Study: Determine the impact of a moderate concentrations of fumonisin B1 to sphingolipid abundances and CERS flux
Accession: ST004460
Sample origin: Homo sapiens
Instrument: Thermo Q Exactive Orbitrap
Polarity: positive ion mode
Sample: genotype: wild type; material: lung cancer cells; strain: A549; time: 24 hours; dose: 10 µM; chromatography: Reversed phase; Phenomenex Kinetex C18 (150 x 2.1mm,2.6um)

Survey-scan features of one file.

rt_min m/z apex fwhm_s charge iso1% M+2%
6.04 365.136 1.9e5 6 1 23 -
6.04 323.222 1.4e5 5 1 20 -
6.04 383.315 1.4e5 8 1 30 -
6.05 674.505 1.4e5 10 1 37 -
6.06 321.240 1.7e5 32 - - -
6.08 269.248 9.6e5 6 1 15 -
6.08 630.479 1.5e5 11 1 41 -
6.09 335.279 7.9e5 9 1 18 -
6.09 357.261 3.7e5 7 1 17 -
6.09 416.268 2.7e5 5 1 18 -
6.09 460.294 2.6e5 5 1 17 -
6.09 336.311 1.9e5 7 1 15 -
6.09 504.320 1.7e5 5 1 18 -
6.10 288.253 5.2e5 7 1 14 -
6.10 310.235 1.4e5 5 - - -
6.11 327.174 2.0e5 5 1 24 -
6.11 407.197 1.8e5 5 1 24 -
6.12 283.263 2.2e5 16 1 21 -
6.14 345.185 1.5e5 5 1 26 -
6.15 299.258 5.0e5 25 1 19 -
6.15 586.453 1.9e5 10 1 28 -
6.17 308.280 8.7e5 10 1 17 -
6.17 291.253 7.9e5 10 1 17 -
6.19 335.165 1.4e6 7 1 18 5
6.19 271.227 2.2e5 6 1 17 -
6.20 357.147 4.8e5 9 1 17 -
6.20 249.185 3.9e5 10 1 16 -
6.20 542.427 3.0e5 9 1 26 -
6.20 498.400 2.8e5 10 1 25 -
6.20 313.235 2.7e5 8 - - -
6.20 425.326 1.5e5 10 - - -
6.20 325.274 1.4e5 22 1 21 -
6.20 253.216 1.4e5 5 - - -
6.22 272.258 1.8e5 6 - - -
6.22 327.253 1.7e5 10 1 20 -
6.22 442.353 1.7e5 9 1 28 -
6.23 247.227 3.2e5 9 1 14 -
6.24 244.227 1.8e5 6 - - -
6.25 230.248 8.5e5 7 1 14 -
6.25 236.113 1.9e5 46 - - -
